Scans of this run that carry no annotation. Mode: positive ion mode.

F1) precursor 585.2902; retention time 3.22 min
Peak m/z	Abund
585.2883	100
301.1188	52
302.1264	10
487.2230	4
166.0516	4
133.0869	3
194.0467	3
211.1340	3
137.0607	3
175.0769	2
164.0355	2
283.1107	2
511.7469	2
289.0562	2
407.2807	2
279.9846	2
89.0599	2
80.9539	2

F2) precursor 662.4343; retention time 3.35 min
Peak m/z	Abund
117.0910	100
175.1328	50
233.1750	23
121.0662	15
483.3630	14
115.0768	10
447.3558	9
118.0953	4
176.1386	4
101.0968	3
483.3008	3
407.0921	3
309.2296	3
173.1198	2
109.0296	2
651.7844	2
80.9781	2
147.0001	2

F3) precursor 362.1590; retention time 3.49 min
Peak m/z	Abund
362.1577	100
286.2374	14
169.0261	13
149.0251	8
113.0010	6
105.0710	6
346.2411	4
164.1085	3
320.2270	3
294.1739	3
276.1607	3
90.9775	3
250.1844	2
149.1339	2
81.0708	2
93.0708	2
338.9160	2
121.0661	2

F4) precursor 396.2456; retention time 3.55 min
Peak m/z	Abund
168.1020	100
166.0864	33
169.1055	12
154.0884	10
254.1750	8
152.0708	5
167.0921	4

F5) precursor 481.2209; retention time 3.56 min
Peak m/z	Abund
137.0598	100
277.1793	89
351.2170	71
295.1947	28
231.1749	21
278.1834	20
111.0440	20
352.2202	19
249.1847	18
213.1671	9
203.1827	9
135.1180	8
81.0707	8
175.1136	8
138.0645	5
133.1023	5
163.1134	5
161.0979	4

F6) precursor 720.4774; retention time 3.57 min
Peak m/z	Abund
117.0911	100
175.1332	54
233.1780	21
99.0815	7
140.0692	7
115.0764	7
447.3489	7
527.9865	5
657.3125	4
520.2408	4
127.0406	4
83.9795	4

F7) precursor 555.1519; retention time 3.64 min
Peak m/z	Abund
340.0945	100
109.0285	86
323.0915	82
341.0981	31
449.1233	20
331.0868	19
81.0344	14
324.1007	13
322.0886	12
450.1309	8
127.0403	7
263.0731	6
265.1448	5
265.0887	4
266.1479	4
467.1338	4
184.0755	4
110.0331	3

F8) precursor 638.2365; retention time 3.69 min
Peak m/z	Abund
379.0877	100
380.0936	51
200.0318	24
265.1415	24
169.0499	17
157.0496	15
96.0184	14
113.0213	13
141.0540	12
127.0381	12
97.0271	10
95.0114	9
218.0444	9
125.0224	8
381.1038	6
427.2022	6
201.0389	6
185.0445	6

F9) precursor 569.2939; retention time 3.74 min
Peak m/z	Abund
569.2938	100
471.2203	31
140.0685	13
472.2337	6
203.0541	2
429.2310	2
337.9114	2
549.6326	2
452.6766	2
277.9161	2

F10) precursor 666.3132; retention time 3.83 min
Peak m/z	Abund
166.0501	100
178.0501	70
194.0451	31
154.0501	27
275.2005	26
195.0529	19
150.0553	14
167.0560	11
81.0709	10
145.1031	9
133.1029	8
119.0870	8
93.0710	8
447.3551	7
136.0408	6
147.1181	4
121.1027	4
95.0499	4

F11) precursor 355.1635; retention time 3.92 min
Peak m/z	Abund
202.0840	100
203.0914	71
355.1635	64
188.0685	29
160.0394	21
175.0606	21
90.9767	16
102.0915	15
220.9349	13
288.9277	7
308.9037	7
204.0992	6
174.0555	5
246.1523	4
81.0705	4
166.0517	3
124.0886	3
184.1355	2

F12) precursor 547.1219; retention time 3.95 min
Peak m/z	Abund
547.1216	100
352.0560	57
184.0736	28
201.0524	23
353.0608	19
218.0552	15
187.0367	12
217.0508	4
86.0973	3
405.0652	2
423.0748	2
517.1149	1
202.0577	1
354.0703	1
529.1159	1
146.0359	1

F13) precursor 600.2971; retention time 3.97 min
Peak m/z	Abund
453.2421	100
282.1519	39
384.1714	32
454.2448	24
373.2362	19
385.1850	17
270.1028	17
350.2222	13
168.0864	12
374.2459	12
81.0708	10
264.1454	10
368.2325	9
283.1602	9
275.2037	8
455.2514	8
105.0709	4
281.1487	4

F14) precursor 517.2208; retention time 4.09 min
Peak m/z	Abund
405.2251	100
406.2285	29
351.1904	17
305.1070	8
349.2038	7
95.0502	6
133.1026	6
184.0752	5
168.1399	5
93.0709	5
369.2000	5
137.0611	5
131.0872	5
143.0873	5
117.0709	5
140.0697	5
147.0454	5
201.1296	4

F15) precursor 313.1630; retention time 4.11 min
Peak m/z	Abund
209.1150	100
248.9014	13
210.1186	11
236.1651	9
292.1294	7
194.1565	6
266.9151	6
192.9136	6
232.9319	6
240.1022	3
250.9413	3
95.0861	3
184.0747	3
152.1448	2
84.9604	2
109.1022	2
121.1022	2

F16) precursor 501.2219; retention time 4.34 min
Peak m/z	Abund
389.2304	100
390.2339	40
501.2222	39
134.9817	12
316.1957	11
124.1135	7
140.0701	7
93.0707	5
407.2442	5
333.2071	4
81.0707	3
391.2427	3
133.1025	3
79.0549	3
105.0708	3
107.0865	2
109.1022	2
119.0868	2

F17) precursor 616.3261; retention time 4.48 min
Peak m/z	Abund
469.2735	100
470.2764	38
170.0995	21
272.1234	13
366.2531	12
471.2810	9
541.2985	7
105.0709	6
93.0706	5
181.1243	5
309.1912	5
273.1283	5
95.0862	4
231.0467	4
81.0705	4
133.1030	4
277.2189	4
116.0174	3

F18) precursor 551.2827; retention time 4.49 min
Peak m/z	Abund
551.2831	100
105.0711	3
389.2369	2
303.0553	2
95.0866	2
184.0751	2
97.1019	2
542.9023	2
473.0032	2
501.2904	2
463.8123	2
91.1271	2
108.9040	2
260.8705	2
323.2122	2
243.2225	2
350.2149	2

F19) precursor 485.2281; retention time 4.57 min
Peak m/z	Abund
373.2356	100
374.2398	28
485.2273	24
134.9819	16
469.2421	8
179.1454	6
317.2135	5
200.1456	4
391.2481	3
90.9774	3
93.0706	2
275.2045	2
99.0813	2
81.0707	2
95.0863	2
95.0501	2
105.0709	2

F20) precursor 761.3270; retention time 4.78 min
Peak m/z	Abund
321.0493	100
293.0542	58
261.0281	36
455.1077	33
279.0387	31
170.9967	24
715.3217	24
158.9968	22
317.1790	20
189.0073	20
437.0976	17
219.0178	16
275.0435	16
311.0641	15
177.0075	13
716.3262	13
322.0533	12
297.0490	11

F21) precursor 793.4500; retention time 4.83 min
Peak m/z	Abund
437.1938	100
438.1972	28
379.2459	14
380.2493	3
439.2000	3

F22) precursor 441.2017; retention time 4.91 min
Peak m/z	Abund
441.2014	100
347.2198	52
329.2086	42
134.9819	30
348.2242	13
330.2116	9
255.0764	5
286.2426	5
402.2596	4
313.2101	4
105.0711	4
209.1182	3
424.3487	3
331.2214	2
260.1410	2
79.0550	1
343.1347	1
119.0869	1

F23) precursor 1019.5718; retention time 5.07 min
Peak m/z	Abund
537.3035	100
538.3070	32
195.0030	24
505.2543	9
539.3085	4
311.2579	3
506.2566	3
335.2588	2

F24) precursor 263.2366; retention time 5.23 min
Peak m/z	Abund
81.0701	100
95.0856	96
109.1013	62
186.9679	47
121.1013	38
93.0700	33
245.2266	33
107.0857	31
123.1169	30
83.0858	24
133.1030	23
119.0857	23
91.0543	22
97.0648	20
79.0544	20
135.1170	18
105.0700	18
147.1171	18

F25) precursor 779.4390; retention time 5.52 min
Peak m/z	Abund
184.0735	100
667.4551	61
668.4584	31
779.4456	16
86.0966	13
185.0771	8
134.9819	8
124.9999	7
669.4623	5
349.1994	5
137.0598	4
469.2328	4
95.0856	3
81.0701	2

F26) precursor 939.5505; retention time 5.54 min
Peak m/z	Abund
629.2249	100
556.1959	59
630.2276	59
661.2511	54
557.1983	34
662.2540	30
631.2263	21
497.1814	16
597.1985	13
663.2515	12
524.1672	11
558.1968	11
569.2039	9
498.1840	8
598.2020	6
525.1692	6
570.2061	6
529.2078	5

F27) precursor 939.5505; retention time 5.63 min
Peak m/z	Abund
629.2251	100
556.1961	76
630.2275	58
661.2513	52
557.1982	43
662.2538	30
497.1809	20
631.2263	20
597.1992	14
558.1970	14
524.1682	11
569.2039	11
663.2518	10
498.1833	8
598.2004	7
570.2070	7
525.1698	6
529.2062	5

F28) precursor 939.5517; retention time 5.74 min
Peak m/z	Abund
629.2249	100
556.1959	75
630.2275	60
661.2512	55
557.1981	40
662.2542	30
497.1807	19
631.2259	18
558.1969	15
597.1987	11
498.1836	11
569.2044	11
663.2523	10
524.1669	9
525.1677	6
598.2015	6
570.2053	6
496.1730	4

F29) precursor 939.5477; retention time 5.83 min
Peak m/z	Abund
629.2248	100
556.1958	89
630.2275	58
557.1984	49
661.2512	47
662.2547	31
497.1812	21
558.1968	18
631.2254	18
498.1854	13
597.2000	12
569.2063	10
524.1672	10
663.2528	9
598.2008	7
525.1647	7
570.2087	6
529.2092	5

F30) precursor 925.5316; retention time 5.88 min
Peak m/z	Abund
629.2252	100
556.1956	89
630.2275	54
557.1968	44
525.2146	39
526.2173	35
543.2252	32
560.2268	31
647.2311	29
587.2117	22
561.2317	22
646.2291	22
527.2138	21
648.2326	19
544.2267	18
631.2409	17
545.2371	15
588.2280	12

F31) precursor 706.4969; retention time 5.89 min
Peak m/z	Abund
495.2659	100
439.2033	60
551.3283	51
607.3912	50
663.4539	35
383.1408	33
496.2690	27
608.3944	17
552.3315	15
440.2068	14
327.0778	12
664.4570	11
384.1441	6
497.2720	3
609.3981	3
665.4612	2

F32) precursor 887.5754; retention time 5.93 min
Peak m/z	Abund
575.2655	100
473.2334	80
533.2543	52
576.2689	49
515.2441	46
593.2747	46
459.2175	39
487.2491	29
474.2376	28
534.2563	23
887.5640	21
516.2480	21
594.2784	20
460.2238	20
592.2693	19
547.2770	17
608.2579	15
870.5627	14

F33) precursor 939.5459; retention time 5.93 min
Peak m/z	Abund
629.2247	100
556.1958	93
630.2274	60
557.1977	47
661.2507	47
631.2263	23
662.2539	23
497.1811	19
558.1944	16
597.1995	13
663.2504	10
524.1663	10
569.2045	9
598.2022	7
498.1847	7
570.2059	6
525.1820	5
587.2247	4

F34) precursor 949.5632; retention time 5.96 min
Peak m/z	Abund
671.2701	100
670.2645	68
672.2740	34
639.2481	33
629.2609	30
640.2489	16
628.2543	13
630.2773	13
595.2588	11
555.2354	11
579.2369	11
627.2650	11
611.2606	10
463.2219	10
423.2257	10
621.2479	8
495.2473	8
597.2501	8

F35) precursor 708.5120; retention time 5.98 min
Peak m/z	Abund
495.2660	100
551.3279	50
496.2696	49
439.2032	44
607.3922	42
608.3945	33
663.4543	33
552.3314	32
664.4568	27
440.2070	26
383.1404	25
327.0784	11
497.2722	10
609.3972	9
384.1449	8
665.4763	6
553.3470	5
81.0708	4

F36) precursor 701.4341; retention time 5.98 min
Peak m/z	Abund
391.1136	100
359.0948	39
341.0844	37
392.1184	28
373.1030	26
297.0927	24
269.0965	17
295.0772	16
137.0620	15
83.0868	15
313.0887	14
323.0735	13
360.0968	11
267.0808	11
391.0667	7
393.1322	6
285.0901	6
374.1118	6

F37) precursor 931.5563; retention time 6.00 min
Peak m/z	Abund
259.1690	100
653.2605	25
517.2230	17
203.1067	15
621.2347	15
593.2395	14
654.2641	11
623.2491	10
260.1732	9
563.2310	7
655.2728	7
594.2452	6
561.2115	6
566.2523	6
622.2400	6
899.5301	5
900.5339	5
518.2267	5

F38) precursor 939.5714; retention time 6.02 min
Peak m/z	Abund
629.2245	100
556.1956	89
630.2274	61
557.1976	49
661.2507	45
662.2535	27
497.1818	22
631.2262	19
558.1962	15
597.1988	11
569.2025	10
524.1664	10
498.1828	9
219.1744	9
663.2531	8
570.2065	6
525.1697	6
598.2023	5

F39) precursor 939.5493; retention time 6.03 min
Peak m/z	Abund
629.2249	100
556.1957	88
630.2273	55
557.1979	51
661.2509	41
662.2537	24
497.1812	19
631.2256	17
558.1966	15
597.1990	12
498.1852	11
569.2045	10
524.1675	9
663.2514	8
598.2015	6
570.2062	5
525.1651	5
515.1896	4

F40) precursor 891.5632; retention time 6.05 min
Peak m/z	Abund
613.2646	100
612.2579	84
571.2548	61
423.2183	55
614.2687	33
424.2225	24
569.2757	22
570.2646	21
891.5650	20
572.2585	19
849.5551	17
496.2469	14
495.2400	13
527.2645	12
850.5563	10
568.2693	10
509.2313	8
483.2444	7

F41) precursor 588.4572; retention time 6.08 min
Peak m/z	Abund
213.0758	100
269.1381	12
214.0792	12
139.0754	10
167.0703	10
195.0653	10
185.0809	10
275.2001	9
123.0805	5
169.0862	4
287.1482	4
149.0598	4
121.0648	4
399.2744	3
293.2108	3
177.0546	3
447.3459	2
276.2036	2

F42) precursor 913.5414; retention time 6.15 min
Peak m/z	Abund
517.2212	100
518.2268	76
591.2588	60
635.2465	53
473.2308	49
495.2386	46
913.5458	41
592.2637	29
519.2319	24
636.2534	21
445.2016	20
474.2365	20
459.2175	17
496.2516	14
573.2579	14
637.2666	13
590.2657	10
531.2438	10

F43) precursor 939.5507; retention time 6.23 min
Peak m/z	Abund
629.2248	100
556.1957	82
630.2272	56
557.1979	43
661.2512	40
662.2536	24
497.1814	19
631.2247	16
558.1970	13
597.1984	9
569.2033	9
663.2509	9
524.1670	8
498.1849	8
527.2050	7
570.2073	5
598.2000	5
525.1626	4

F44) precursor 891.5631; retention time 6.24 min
Peak m/z	Abund
613.2643	100
612.2581	88
571.2548	76
423.2180	62
614.2684	32
570.2444	30
572.2588	27
424.2224	25
569.2558	21
509.2151	16
495.2395	16
891.5629	16
496.2480	16
527.2651	15
849.5529	13
483.2427	11
568.2693	9
850.5554	8

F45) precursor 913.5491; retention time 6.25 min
Peak m/z	Abund
517.2213	100
591.2595	72
518.2255	64
635.2485	58
473.2327	43
637.2634	37
495.2397	36
592.2596	29
636.2687	25
445.2070	24
747.4354	22
519.2411	20
469.1296	17
459.2258	16
474.2425	16
496.2428	11
619.2305	9
531.2412	8

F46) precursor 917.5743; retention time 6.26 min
Peak m/z	Abund
503.2443	100
579.2620	85
565.2441	82
639.2800	74
607.2552	61
581.2562	54
580.2648	43
917.5743	42
552.2755	39
521.2579	36
640.2856	36
504.2478	35
547.2339	34
885.5518	33
465.2292	33
608.2585	30
566.2490	29
886.5562	27

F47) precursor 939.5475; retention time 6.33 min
Peak m/z	Abund
629.2249	100
556.1957	96
630.2274	56
557.1979	52
661.2513	37
601.2302	21
662.2540	21
602.2328	21
631.2258	20
497.1815	19
558.1970	16
569.2032	11
603.2307	10
498.1834	9
597.1984	8
663.2525	8
524.1669	8
525.2123	6

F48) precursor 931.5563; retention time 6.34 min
Peak m/z	Abund
565.2447	100
566.2510	79
653.2608	64
654.2646	28
567.2551	19
593.2382	17
621.2349	15
655.2737	10
623.2493	9
622.2398	8
117.0924	7
517.2299	7
493.2339	7
102.0688	6
594.2595	6
561.2263	6
537.2582	5
625.2808	5

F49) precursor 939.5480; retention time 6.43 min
Peak m/z	Abund
556.1952	100
601.2300	85
629.2247	84
602.2326	79
557.1970	52
630.2272	47
603.2315	45
661.2507	28
525.2175	25
526.2175	23
555.1876	18
558.1960	17
662.2531	15
497.1815	15
631.2252	14
527.2119	13
513.1765	11
514.1795	11

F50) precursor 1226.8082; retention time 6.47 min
Peak m/z	Abund
259.1691	100
260.1723	17
203.1066	13
219.1746	8
217.1591	2
219.1017	2

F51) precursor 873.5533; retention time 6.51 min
Peak m/z	Abund
535.2340	100
595.2551	80
536.2371	40
596.2583	31
873.5529	25
594.2477	19
461.1954	6
462.2025	6
597.2614	5
463.2110	5
537.2394	4
567.2612	4
507.2466	4
435.2177	3

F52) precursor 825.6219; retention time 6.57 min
Peak m/z	Abund
352.1758	100
334.1646	72
288.1591	37
306.1695	28
262.2528	26
242.1537	22
270.1486	22
353.1792	22
316.1541	21
335.1684	15
260.1648	14
243.1409	8
102.0687	7
117.0910	7
289.1674	7
244.1691	6
298.1441	6
447.3554	5

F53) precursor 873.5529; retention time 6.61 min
Peak m/z	Abund
535.2341	100
595.2551	89
596.2584	39
536.2372	39
873.5523	32
594.2470	21
461.1967	7
462.2032	7
537.2400	6
463.2103	5
597.2640	5
567.2625	4
507.2447	4
435.2190	3
521.2206	2
95.0852	2
83.0852	2

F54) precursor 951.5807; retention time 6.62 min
Peak m/z	Abund
597.2349	100
951.5768	93
495.2402	77
581.2352	63
859.5307	59
673.2860	58
643.2143	52
641.2596	44
598.2538	42
672.2783	38
538.2321	34
675.2597	33
860.5595	31
539.2358	30
613.2778	30
582.2501	27
496.2500	27
587.2407	26

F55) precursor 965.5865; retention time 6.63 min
Peak m/z	Abund
965.5997	100
655.2764	68
687.3013	60
686.2953	57
281.1279	51
934.5757	50
933.5750	50
688.3010	32
656.2775	31
536.2380	28
595.2606	23
949.5912	20
637.2731	20
627.2908	20
915.5793	20
596.2699	20
567.2681	19
563.2414	17

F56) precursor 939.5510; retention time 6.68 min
Peak m/z	Abund
556.1958	100
629.2250	99
630.2276	60
557.1980	53
661.2512	34
497.1817	20
662.2537	19
631.2259	18
558.1962	16
569.2037	9
498.1836	9
597.1995	7
524.1674	6
663.2507	6
570.2062	5
598.2028	4
525.1652	4
587.2133	3

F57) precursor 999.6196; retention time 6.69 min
Peak m/z	Abund
623.2502	100
624.2554	86
625.2624	32
605.2419	23
606.2527	17
529.2349	17
281.1324	16
721.3332	15
633.2656	14
574.2280	13
634.2716	13
530.2314	8
541.3967	7
565.2498	6
499.2229	6
503.2181	6
253.1358	6
281.1783	5

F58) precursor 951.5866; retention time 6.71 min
Peak m/z	Abund
951.5932	100
597.2333	50
343.1294	36
598.2379	24
633.2577	21
581.2383	20
673.2957	18
641.2628	18
672.2784	17
301.1543	16
539.2275	16
859.5386	16
495.2410	16
681.3445	16
538.2334	15
611.2482	14
599.2454	12
580.2416	10

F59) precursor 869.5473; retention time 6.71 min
Peak m/z	Abund
593.2761	100
533.2545	66
592.2661	44
594.2793	40
591.2603	32
534.2587	23
869.5571	20
801.5466	17
459.2187	10
802.5543	10
531.2489	8
460.2328	7
461.2423	7
521.3181	7
595.2951	7
532.2519	6
95.0863	4
81.0708	3

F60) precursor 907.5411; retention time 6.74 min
Peak m/z	Abund
553.2211	100
554.2244	42
629.2488	36
628.2512	18
525.2256	13
630.2496	13
907.5439	13
555.2309	9
597.2276	8
596.2242	8
569.2403	7
801.5499	6
526.2305	5
564.2109	4
631.2703	4
565.2172	4
537.2294	4
524.2286	4

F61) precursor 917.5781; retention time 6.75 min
Peak m/z	Abund
503.2447	100
579.2609	75
565.2448	69
639.2826	68
607.2546	60
580.2660	40
885.5533	38
552.2733	37
504.2482	35
917.5808	34
521.2571	34
606.2480	33
886.5562	33
640.2854	33
547.2339	33
465.2284	32
566.2478	28
551.2670	26

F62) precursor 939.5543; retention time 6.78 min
Peak m/z	Abund
629.2250	100
556.1958	88
630.2275	61
557.1981	45
661.2517	30
497.1817	21
631.2260	19
662.2540	18
558.1967	15
498.1840	10
569.2045	8
683.3609	7
663.2514	7
597.1993	6
524.1676	5
570.2073	4
405.1369	4
659.3629	4

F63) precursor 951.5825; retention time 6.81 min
Peak m/z	Abund
597.2348	100
598.2396	40
951.5861	40
538.2196	28
581.2392	23
672.2806	21
539.2265	19
641.2598	18
919.5561	17
580.2300	17
673.2842	16
613.2666	15
480.2150	12
553.2448	12
642.2658	11
563.2318	11
495.2387	11
508.2119	11

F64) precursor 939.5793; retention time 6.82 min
Peak m/z	Abund
556.1959	100
629.2254	84
557.1981	52
630.2276	49
661.2534	28
683.3613	21
497.1824	18
558.1971	17
631.2259	16
662.2556	15
659.3625	11
684.3646	9
569.2040	8
498.1848	7
521.3075	7
405.1375	7
570.2115	6
597.2026	6

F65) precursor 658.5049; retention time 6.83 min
Peak m/z	Abund
658.5020	100
546.3764	22
227.0921	12
434.2522	10
547.3796	9
181.0872	2
269.1060	2
153.0923	2
223.0997	2
435.2627	2
89.0605	2
91.9235	1
416.2468	1
209.0831	1
441.4479	1
119.9322	1
107.9692	1
167.8705	1

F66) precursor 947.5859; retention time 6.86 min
Peak m/z	Abund
637.2651	100
638.2711	42
636.2556	38
915.5643	38
916.5662	37
669.2943	37
577.2456	33
622.2424	23
605.2381	21
621.2356	19
563.2315	18
917.5592	17
671.2724	16
670.2940	16
639.2591	16
535.2341	14
623.2444	13
545.2280	13

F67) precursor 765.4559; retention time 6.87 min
Peak m/z	Abund
195.0030	100
593.4545	12
176.9927	5
594.4581	5
653.4379	4
765.4540	4
117.0911	3
196.0067	3
102.0676	3
654.4402	3
83.0855	2
81.0698	2
571.4731	2
124.0807	2
93.0696	2

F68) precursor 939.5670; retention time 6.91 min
Peak m/z	Abund
556.1959	100
629.2274	80
557.1974	51
661.2597	49
630.2296	39
585.2477	27
662.2615	26
497.1813	17
570.2208	17
558.1966	17
683.3615	14
631.2264	13
586.2509	11
553.2214	9
569.2046	8
498.1830	8
597.2036	7
659.3606	7

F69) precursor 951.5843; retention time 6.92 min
Peak m/z	Abund
597.2343	100
598.2386	64
951.5861	50
538.2181	33
581.2338	29
673.2816	28
672.2806	26
613.2652	25
539.2289	22
495.2396	21
641.2575	21
599.2439	20
553.2446	20
919.5595	18
580.2279	16
511.2349	14
480.2129	14
484.2489	13

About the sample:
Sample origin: Zea mays
Instrument: Q-Exactive
Preparation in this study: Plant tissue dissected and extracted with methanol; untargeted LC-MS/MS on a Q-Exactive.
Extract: methanol
Treatment: untreated control
Material: corn plant tissue
Project: Corn-Bacillus Interaction V
Tags: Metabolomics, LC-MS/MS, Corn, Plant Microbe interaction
